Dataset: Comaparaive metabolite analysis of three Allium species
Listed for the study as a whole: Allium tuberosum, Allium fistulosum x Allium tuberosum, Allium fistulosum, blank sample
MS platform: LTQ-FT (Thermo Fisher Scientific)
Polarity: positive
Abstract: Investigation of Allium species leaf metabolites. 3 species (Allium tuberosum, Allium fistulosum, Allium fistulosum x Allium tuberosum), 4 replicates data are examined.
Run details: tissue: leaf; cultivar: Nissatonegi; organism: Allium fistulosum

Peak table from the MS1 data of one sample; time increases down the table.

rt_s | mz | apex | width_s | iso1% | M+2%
1413 | 195.088 | 2.9e4 | 24 | - | -
1415 | 460.034 | 1.6e4 | 14 | - | -
1415 | 470.357 | 1.5e4 | 30 | - | -
1417 | 611.287 | 4.2e4 | 224 | - | -
1417 | 811.437 | 1.7e4 | 120 | - | -
1419 | 395.191 | 5.6e4 | 24 | - | -
1419 | 810.882 | 2.8e4 | 49 | - | -
1421 | 1339.654 | 7.3e4 | 11 | - | -
1421 | 1037.554 | 6.4e4 | 6 | - | -
1421 | 610.295 | 2.6e4 | 15 | - | -
1421 | 376.032 | 2.1e4 | 41 | - | -
1421 | 810.953 | 1.8e4 | 61 | - | -
1423 | 633.279 | 3.0e4 | 11 | - | -
1423 | 333.104 | 2.9e4 | 79 | - | -
1423 | 190.071 | 2.7e4 | 18 | - | -
1426 | 1239.572 | 8.8e4 | 7 | - | -
1426 | 647.264 | 7.5e4 | 9 | 66 | -
1426 | 706.781 | 6.6e4 | 11 | 71 | -
1426 | 739.428 | 6.0e4 | 13 | - | -
1426 | 1195.647 | 4.6e4 | 11 | - | -
1426 | 266.233 | 4.5e4 | 35 | - | -
1426 | 1196.570 | 3.1e4 | 7 | - | -
1426 | 1229.599 | 2.5e4 | 7 | - | -
1428 | 592.203 | 4.3e4 | 11 | - | -
1428 | 633.257 | 3.7e4 | 18 | - | -
1428 | 1311.532 | 3.3e4 | 13 | - | -
1428 | 628.195 | 2.1e4 | 11 | - | -
1428 | 378.028 | 1.9e4 | 28 | - | -
1428 | 534.122 | 1.8e4 | 13 | - | -
1428 | 308.000 | 1.7e4 | 18 | - | -
1430 | 970.455 | 1.4e4 | 11 | - | -
1432 | 534.115 | 3.0e4 | 18 | - | -
1432 | 534.053 | 3.0e4 | 24 | - | -
1437 | 241.074 | 8.3e4 | 38 | - | -
1437 | 236.184 | 5.0e4 | 144 | - | -
1437 | 810.383 | 3.3e4 | 11 | - | -
1437 | 632.127 | 2.9e4 | 19 | - | -
1437 | 223.064 | 1.9e4 | 44 | - | -
1441 | 1177.729 | 8.7e4 | 11 | 68 | -
1441 | 637.797 | 6.7e4 | 9 | - | -
1441 | 1196.249 | 6.2e4 | 9 | - | -
1441 | 1177.290 | 4.0e4 | 17 | 101 | -
1444 | 809.716 | 9.4e4 | 11 | - | -
1444 | 142.098 | 8.2e4 | 19 | - | -
1444 | 1177.323 | 6.1e4 | 7 | - | -
1444 | 1213.572 | 5.9e4 | 9 | 116 | -
1444 | 1178.349 | 4.5e4 | 9 | 117 | -
1444 | 235.182 | 4.1e4 | 35 | - | -
1444 | 885.465 | 3.7e4 | 13 | - | -
1444 | 577.375 | 3.6e4 | 13 | - | -
1444 | 1179.687 | 2.8e4 | 17 | - | -
1444 | 645.806 | 2.4e4 | 17 | - | -
1444 | 242.074 | 2.4e4 | 23 | - | -
1446 | 1033.582 | 7.2e4 | 10 | - | -
1446 | 208.082 | 3.2e4 | 28 | - | -
1446 | 380.028 | 1.8e4 | 15 | - | -
1446 | 380.037 | 1.4e4 | 33 | - | -
1448 | 1113.090 | 1.1e5 | 8 | - | -
1448 | 1194.631 | 6.1e4 | 13 | - | -
1448 | 1214.649 | 6.0e4 | 17 | - | -
1448 | 1212.686 | 2.7e4 | 15 | - | -
1450 | 572.745 | 5.7e4 | 12 | - | -
1450 | 1149.484 | 4.3e4 | 10 | - | -
1450 | 1149.453 | 2.3e4 | 6 | - | -
1454 | 607.203 | 5.0e4 | 8 | - | -
1454 | 610.275 | 3.7e4 | 26 | - | -
1458 | 1097.569 | 1.1e5 | 10 | 122 | -
1458 | 266.233 | 5.2e4 | 37 | - | -
1458 | 1112.573 | 4.1e4 | 10 | 148 | -
1458 | 1049.580 | 1.7e4 | 12 | - | -
1460 | 1135.469 | 9.8e4 | 10 | 57 | -
1460 | 1077.510 | 8.7e4 | 12 | 131 | -
1460 | 545.233 | 6.6e4 | 10 | 55 | -
1460 | 1026.045 | 6.3e4 | 8 | 118 | -
1460 | 249.206 | 4.3e4 | 71 | - | -
1460 | 1095.267 | 3.7e4 | 12 | - | -
1460 | 1053.072 | 3.1e4 | 10 | - | -
1462 | 1082.579 | 8.2e4 | 10 | 65 | -
1462 | 142.098 | 7.5e4 | 31 | - | -
1462 | 1048.044 | 7.3e4 | 8 | - | -
1462 | 565.737 | 5.2e4 | 12 | - | -
1462 | 618.749 | 3.6e4 | 10 | - | -
1462 | 560.229 | 3.2e4 | 10 | - | -
1462 | 1017.620 | 2.7e4 | 14 | - | -
1464 | 1047.416 | 3.4e4 | 14 | 59 | -
1464 | 1052.539 | 2.2e4 | 8 | - | -
1464 | 224.186 | 2.2e4 | 138 | - | -
1465 | 885.465 | 4.0e4 | 8 | - | -
1468 | 810.400 | 7.3e4 | 43 | - | -
1468 | 544.120 | 2.6e4 | 24 | - | -
1470 | 1005.251 | 1.1e5 | 8 | 60 | -
1470 | 810.877 | 2.4e4 | 10 | - | -
1472 | 198.185 | 1.8e4 | 13 | - | -
1474 | 540.947 | 3.1e4 | 45 | - | -
1474 | 382.029 | 2.0e4 | 26 | - | -
1478 | 1103.529 | 6.9e4 | 9 | - | -
1479 | 930.456 | 7.4e4 | 7 | 120 | -
1479 | 1209.593 | 6.0e4 | 7 | - | -
1481 | 885.552 | 3.5e4 | 12 | - | -
1481 | 1122.456 | 3.1e4 | 9 | - | -
1481 | 195.088 | 2.2e4 | 44 | - | -
1481 | 1495.716 | 2.2e4 | 14 | - | -
1481 | 885.370 | 1.9e4 | 11 | - | -
1481 | 378.029 | 1.5e4 | 31 | - | -
1481 | 818.915 | 1.5e4 | 14 | - | -
1483 | 644.773 | 2.7e4 | 7 | - | -
1483 | 539.620 | 2.0e4 | 14 | - | -
1485 | 609.291 | 8.7e4 | 45 | - | -
1485 | 142.097 | 5.1e4 | 18 | - | -
1485 | 671.421 | 4.3e4 | 9 | - | -
1485 | 1041.768 | 2.7e4 | 24 | - | -
1485 | 1177.561 | 1.3e4 | 12 | - | -
1488 | 679.297 | 4.7e4 | 7 | - | -
1488 | 190.071 | 1.8e4 | 26 | - | -
1488 | 818.411 | 1.5e4 | 17 | - | -
1490 | 1095.262 | 4.9e4 | 11 | 60 | -
1490 | 811.437 | 2.1e4 | 49 | - | -
1492 | 607.202 | 2.4e4 | 7 | - | -
1492 | 628.196 | 1.6e4 | 20 | - | -
1494 | 1055.399 | 3.9e4 | 9 | - | -
1494 | 546.143 | 1.7e4 | 7 | - | -
1495 | 475.237 | 3.4e4 | 7 | - | -
1497 | 1210.622 | 8.3e4 | 8 | - | -
1497 | 1047.538 | 6.5e4 | 10 | 56 | -
1497 | 624.260 | 5.4e4 | 8 | - | -
1497 | 1293.520 | 4.3e4 | 8 | - | -
1497 | 351.238 | 3.2e4 | 11 | - | -
1497 | 333.104 | 3.2e4 | 71 | - | -
1497 | 428.041 | 1.7e4 | 28 | - | -
1501 | 1132.935 | 4.4e4 | 22 | - | -
1501 | 1125.271 | 3.9e4 | 8 | - | -
1501 | 810.374 | 3.6e4 | 22 | - | -
1501 | 223.064 | 2.4e4 | 61 | - | -
1501 | 387.015 | 1.8e4 | 56 | - | -
1503 | 812.421 | 2.2e4 | 28 | - | -
1503 | 264.090 | 1.5e4 | 44 | - | -
1505 | 511.126 | 6.7e4 | 8 | - | -
1505 | 634.141 | 6.0e4 | 39 | - | -
1505 | 676.166 | 5.1e4 | 11 | - | -
1505 | 457.212 | 4.8e4 | 10 | - | -
1505 | 593.179 | 4.5e4 | 13 | - | -
1505 | 1132.808 | 2.3e4 | 44 | - | -
1505 | 457.218 | 1.9e4 | 15 | - | -
1507 | 474.239 | 2.0e4 | 9 | - | -
1507 | 463.130 | 1.5e4 | 16 | - | -
1509 | 683.384 | 2.7e4 | 7 | - | -
1509 | 610.304 | 1.4e4 | 57 | - | -
1511 | 427.042 | 5.2e4 | 82 | - | -
1511 | 142.097 | 5.1e4 | 15 | - | -
1511 | 1132.686 | 2.3e4 | 17 | - | -
1512 | 459.222 | 9.8e4 | 9 | - | -
1512 | 544.127 | 7.0e4 | 17 | - | -
1512 | 554.169 | 3.1e4 | 10 | - | -
1512 | 224.009 | 1.3e4 | 31 | - | -
1514 | 1191.617 | 4.1e4 | 8 | - | -
1514 | 208.082 | 2.0e4 | 33 | - | -
1514 | 1042.196 | 2.0e4 | 30 | - | -
1516 | 142.097 | 4.8e4 | 20 | - | -
1516 | 1133.063 | 3.7e4 | 20 | - | -
1516 | 621.980 | 2.2e4 | 10 | - | -
1516 | 818.914 | 1.9e4 | 25 | - | -
1516 | 609.310 | 1.7e4 | 86 | - | -
1518 | 558.920 | 3.0e4 | 15 | - | -
1519 | 566.078 | 5.5e4 | 11 | - | -
1519 | 810.433 | 5.2e4 | 173 | - | -
1521 | 386.015 | 8.7e4 | 40 | - | -
1521 | 357.062 | 8.6e4 | 84 | 16 | -
1521 | 223.064 | 2.4e4 | 31 | - | -
1521 | 224.014 | 2.0e4 | 10 | - | -
1521 | 1136.687 | 1.9e4 | 21 | - | -
1521 | 432.020 | 1.6e4 | 44 | - | -
1522 | 810.399 | 7.1e4 | 46 | - | -
1522 | 724.045 | 3.1e4 | 8 | - | -
1524 | 428.041 | 1.4e4 | 8 | - | -
1526 | 454.119 | 5.8e4 | 15 | - | -
1526 | 302.020 | 3.0e4 | 84 | - | -
1526 | 190.071 | 1.8e4 | 8 | - | -
1527 | 635.145 | 1.8e4 | 29 | - | -
1529 | 469.354 | 5.5e4 | 90 | - | -
1529 | 454.100 | 3.0e4 | 12 | - | -
1529 | 1136.808 | 2.8e4 | 34 | - | -
1529 | 460.034 | 2.1e4 | 24 | - | -
1529 | 1495.719 | 2.0e4 | 24 | - | -
1529 | 811.437 | 2.0e4 | 23 | - | -
1529 | 1103.702 | 1.8e4 | 46 | - | -
1529 | 104.167 | 1.7e4 | 15 | - | -
1529 | 463.130 | 1.6e4 | 18 | - | -
1530 | 431.080 | 2.5e4 | 17 | - | -
1532 | 1120.728 | 1.4e4 | 26 | - | -
1534 | 1133.310 | 1.6e4 | 27 | - | -
1534 | 628.195 | 1.6e4 | 33 | - | -
1536 | 540.947 | 3.2e4 | 32 | - | -
1536 | 376.032 | 2.0e4 | 35 | - | -
1536 | 1294.641 | 1.5e4 | 17 | - | -
1538 | 142.097 | 4.8e4 | 19 | - | -
1538 | 578.311 | 2.3e4 | 93 | - | -
1540 | 546.123 | 1.9e4 | 18 | - | -
1542 | 587.609 | 4.9e4 | 10 | - | -
1544 | 1080.241 | 7.8e4 | 12 | 33 | -
1544 | 1133.185 | 6.2e4 | 12 | 41 | -
1544 | 1106.225 | 5.1e4 | 8 | 116 | -
1544 | 1080.301 | 4.4e4 | 12 | - | -
1546 | 567.096 | 8.3e4 | 10 | 60 | -
1546 | 545.131 | 3.2e4 | 21 | - | -
1546 | 1079.141 | 1.8e4 | 8 | - | -
1546 | 541.280 | 1.7e4 | 32 | - | -
1546 | 544.135 | 1.4e4 | 25 | - | -
1546 | 811.453 | 1.4e4 | 22 | - | -
1547 | 282.101 | 6.2e4 | 121 | - | -
1547 | 1035.573 | 5.8e4 | 8 | - | -
1549 | 223.064 | 2.7e4 | 43 | - | -
1549 | 380.036 | 1.8e4 | 20 | - | -
1554 | 602.615 | 4.9e4 | 12 | 68 | -
1554 | 142.098 | 4.8e4 | 14 | - | -
1554 | 582.101 | 4.7e4 | 12 | 45 | -
1554 | 1163.194 | 3.7e4 | 12 | - | -
1554 | 1110.314 | 3.2e4 | 12 | - | -
1554 | 249.206 | 3.1e4 | 22 | - | -
1554 | 243.071 | 1.9e4 | 28 | - | -
1556 | 1136.737 | 3.5e4 | 10 | - | -
1556 | 1109.341 | 2.3e4 | 10 | - | -
1558 | 437.238 | 2.9e4 | 8 | - | -
1558 | 610.259 | 1.5e4 | 20 | - | -
1559 | 889.515 | 7.8e4 | 8 | - | -
1559 | 142.097 | 5.0e4 | 45 | - | -
1559 | 554.175 | 1.7e4 | 45 | - | -
1562 | 507.967 | 4.4e4 | 10 | - | -
1562 | 224.186 | 1.8e4 | 45 | - | -
1564 | 505.970 | 7.8e4 | 10 | - | -
1564 | 198.185 | 1.7e4 | 51 | - | -
1564 | 382.029 | 1.6e4 | 81 | - | -
1566 | 224.012 | 8.3e4 | 12 | - | -
1566 | 1427.842 | 6.8e4 | 10 | - | -
1566 | 1139.252 | 5.1e4 | 8 | - | -
1566 | 617.620 | 2.7e4 | 8 | - | -
1568 | 1153.058 | 9.4e4 | 8 | - | -
1568 | 1153.258 | 8.1e4 | 10 | - | -
1568 | 1153.458 | 8.0e4 | 10 | - | -
1568 | 1427.589 | 5.4e4 | 12 | 96 | -
1568 | 1152.856 | 5.1e4 | 11 | - | -
1568 | 1142.274 | 4.4e4 | 8 | - | -
1568 | 1153.658 | 4.2e4 | 11 | - | -
1568 | 499.058 | 3.8e4 | 10 | - | -
1568 | 1428.342 | 2.9e4 | 11 | - | -
1568 | 470.357 | 1.7e4 | 25 | - | -
1570 | 376.042 | 3.6e4 | 41 | - | -
1570 | 316.092 | 1.9e4 | 63 | - | -
1570 | 195.088 | 1.9e4 | 31 | - | -
1571 | 807.344 | 7.8e4 | 9 | 41 | -
1575 | 224.012 | 8.1e4 | 26 | - | -
1575 | 609.259 | 4.5e4 | 27 | - | -
1575 | 266.232 | 4.3e4 | 86 | - | -
1577 | 221.066 | 4.6e4 | 17 | - | -
1577 | 249.206 | 3.4e4 | 31 | - | -
1577 | 811.377 | 1.8e4 | 35 | - | -
1577 | 611.167 | 1.7e4 | 59 | - | -
1578 | 1132.932 | 1.6e4 | 11 | - | -
1578 | 302.020 | 1.4e4 | 15 | - | -
1580 | 315.094 | 7.0e4 | 15 | - | -
1580 | 437.238 | 5.8e4 | 10 | - | -
1580 | 1079.235 | 5.0e4 | 14 | 72 | -
1580 | 308.000 | 1.7e4 | 17 | - | -
1580 | 1120.725 | 1.5e4 | 22 | - | -
1582 | 567.096 | 5.2e4 | 10 | 71 | -
1582 | 1133.184 | 4.2e4 | 14 | - | -
1582 | 811.436 | 2.0e4 | 42 | - | -
1582 | 1080.302 | 2.0e4 | 10 | - | -
1582 | 1495.716 | 1.7e4 | 17 | - | -
1587 | 342.020 | 1.8e4 | 11 | - | -
1588 | 296.015 | 3.9e4 | 13 | - | -
1588 | 1153.460 | 3.4e4 | 17 | - | -
1588 | 419.190 | 2.8e4 | 11 | - | -
1588 | 337.042 | 2.8e4 | 11 | - | -
1588 | 283.101 | 1.4e4 | 26 | - | -
1590 | 1427.592 | 3.6e4 | 29 | - | -
1590 | 1152.858 | 2.9e4 | 11 | - | -
1590 | 1142.478 | 2.5e4 | 19 | - | -
1590 | 195.087 | 1.9e4 | 15 | - | -
1590 | 610.304 | 1.3e4 | 34 | - | -
1592 | 369.013 | 3.9e4 | 21 | - | -
1592 | 376.044 | 3.1e4 | 15 | - | -
1592 | 382.029 | 1.7e4 | 28 | - | -
1592 | 309.997 | 1.4e4 | 25 | - | -
1594 | 861.263 | 9.2e4 | 9 | 49 | -
1594 | 1153.258 | 5.1e4 | 11 | - | -
1594 | 243.071 | 3.2e4 | 59 | - | -
1594 | 242.074 | 3.0e4 | 74 | - | -
1594 | 223.064 | 2.4e4 | 19 | - | -
1594 | 810.344 | 2.0e4 | 52 | - | -
1594 | 463.959 | 1.8e4 | 15 | - | -
1595 | 381.035 | 3.4e4 | 25 | - | -
1595 | 391.284 | 1.8e4 | 54 | - | -
1597 | 578.096 | 2.4e4 | 13 | - | -
1599 | 1153.658 | 2.7e4 | 13 | - | -
1599 | 386.039 | 2.5e4 | 11 | - | -
1601 | 437.238 | 6.6e4 | 12 | - | -
1601 | 224.185 | 5.9e4 | 8 | - | -
1601 | 491.157 | 3.4e4 | 12 | - | -
1601 | 359.749 | 2.1e4 | 16 | - | -
1603 | 1139.274 | 1.1e5 | 12 | - | -
1603 | 1423.340 | 9.7e4 | 12 | 178 | -
1603 | 1139.476 | 8.3e4 | 16 | - | -
1603 | 1139.074 | 7.8e4 | 10 | - | -
1603 | 224.012 | 7.5e4 | 21 | - | -
1603 | 1428.100 | 6.3e4 | 9 | - | -
1603 | 1138.874 | 5.8e4 | 12 | - | -
1603 | 1427.849 | 5.5e4 | 9 | 91 | -
1603 | 1149.457 | 4.3e4 | 10 | - | -
1603 | 967.537 | 4.0e4 | 10 | - | -
1603 | 541.281 | 3.3e4 | 21 | - | -
1603 | 389.112 | 2.7e4 | 39 | - | -
1603 | 1428.599 | 2.5e4 | 12 | - | -
1603 | 1423.528 | 2.5e4 | 10 | - | -
1603 | 215.848 | 2.0e4 | 25 | - | -
1603 | 554.176 | 2.0e4 | 51 | - | -
1603 | 1423.280 | 1.8e4 | 9 | 99 | -
1603 | 609.310 | 1.7e4 | 36 | - | -
1603 | 454.264 | 1.6e4 | 9 | - | -
1603 | 1142.275 | 1.4e4 | 14 | - | -
1603 | 1424.153 | 1.3e4 | 10 | - | -
1605 | 1423.090 | 3.7e4 | 10 | - | -
1605 | 376.032 | 2.1e4 | 19 | - | -
1605 | 1085.423 | 2.1e4 | 11 | - | -
1605 | 227.983 | 1.9e4 | 16 | - | -
1605 | 195.088 | 1.9e4 | 19 | - | -
1605 | 198.185 | 1.6e4 | 38 | - | -
1608 | 1142.878 | 2.9e4 | 10 | - | -
1610 | 505.970 | 7.0e4 | 9 | - | -
1611 | 269.810 | 2.1e4 | 17 | - | -
1611 | 378.029 | 1.5e4 | 71 | - | -
1613 | 378.043 | 1.4e4 | 97 | - | -
1616 | 236.184 | 4.7e4 | 32 | - | -
1616 | 611.167 | 1.8e4 | 31 | - | -
1618 | 142.097 | 4.6e4 | 31 | - | -
1618 | 359.742 | 1.9e4 | 17 | - | -
1620 | 577.103 | 2.5e4 | 22 | - | -
1620 | 628.194 | 2.3e4 | 103 | - | -
1620 | 452.249 | 1.8e4 | 7 | - | -
1620 | 807.304 | 1.7e4 | 11 | - | -
1622 | 266.232 | 3.8e4 | 34 | - | -
1624 | 818.913 | 2.5e4 | 19 | - | -
1625 | 499.058 | 3.0e4 | 39 | - | -
1627 | 380.023 | 1.7e4 | 40 | - | -
1630 | 486.085 | 9.2e4 | 10 | - | -
1632 | 359.747 | 2.1e4 | 45 | - | -
1633 | 419.441 | 3.2e4 | 8 | - | -
1635 | 378.025 | 2.6e4 | 70 | - | -
1637 | 1119.724 | 4.9e4 | 72 | - | -
1637 | 142.097 | 4.1e4 | 23 | - | -
1637 | 818.410 | 2.1e4 | 13 | - | -
1638 | 811.435 | 2.0e4 | 32 | - | -
1638 | 610.303 | 1.6e4 | 32 | - | -
1640 | 578.311 | 2.5e4 | 48 | - | -
1640 | 380.036 | 1.6e4 | 13 | - | -
1643 | 317.090 | 1.8e4 | 28 | - | -
1643 | 391.284 | 1.3e4 | 19 | - | -
1645 | 315.094 | 8.8e4 | 12 | - | -
1645 | 249.206 | 3.6e4 | 114 | - | -
1645 | 539.616 | 2.6e4 | 76 | - | -
1646 | 282.101 | 6.4e4 | 98 | - | -
1646 | 142.097 | 4.6e4 | 47 | - | -
1646 | 812.417 | 2.2e4 | 61 | - | -
1646 | 554.175 | 1.8e4 | 41 | - | -
1646 | 576.098 | 1.4e4 | 8 | - | -
1648 | 243.071 | 2.5e4 | 25 | - | -
1650 | 266.232 | 3.7e4 | 13 | - | -
1650 | 534.052 | 3.2e4 | 44 | - | -
1653 | 224.012 | 8.4e4 | 29 | - | -
1653 | 1123.675 | 1.7e4 | 38 | - | -
1653 | 540.602 | 1.5e4 | 27 | - | -
1657 | 609.241 | 1.4e4 | 54 | - | -
1658 | 609.290 | 9.0e4 | 32 | - | -
1660 | 1151.285 | 4.8e4 | 10 | - | -
1660 | 266.232 | 4.3e4 | 7 | - | -
1660 | 389.111 | 3.0e4 | 27 | - | -
1660 | 344.149 | 2.7e4 | 7 | - | -
1660 | 198.185 | 1.6e4 | 51 | - | -
1662 | 534.052 | 2.7e4 | 17 | - | -
1663 | 242.074 | 2.7e4 | 15 | - | -
1663 | 227.983 | 2.1e4 | 29 | - | -
1665 | 1495.717 | 1.8e4 | 21 | - | -
1665 | 380.036 | 1.5e4 | 28 | - | -
1667 | 223.064 | 3.8e4 | 49 | - | -
1667 | 224.186 | 2.2e4 | 90 | - | -
1667 | 195.088 | 1.7e4 | 57 | - | -
1667 | 610.262 | 1.7e4 | 22 | - | -
1668 | 1181.296 | 2.6e4 | 8 | - | -
1670 | 893.668 | 2.9e4 | 16 | - | -
1670 | 215.849 | 2.1e4 | 19 | - | -
1670 | 1102.884 | 1.9e4 | 19 | - | -
1670 | 1103.822 | 1.8e4 | 26 | - | -
1672 | 1103.854 | 9.0e4 | 28 | - | -
1672 | 893.468 | 4.2e4 | 12 | - | -
1672 | 893.266 | 3.0e4 | 19 | - | -
1672 | 744.723 | 3.0e4 | 10 | - | -
1672 | 882.684 | 2.8e4 | 23 | - | -
1672 | 893.867 | 1.9e4 | 14 | - | -
1674 | 221.066 | 5.4e4 | 7 | - | -
1675 | 1102.601 | 1.1e5 | 16 | - | -
1675 | 789.334 | 9.0e4 | 10 | 39 | -
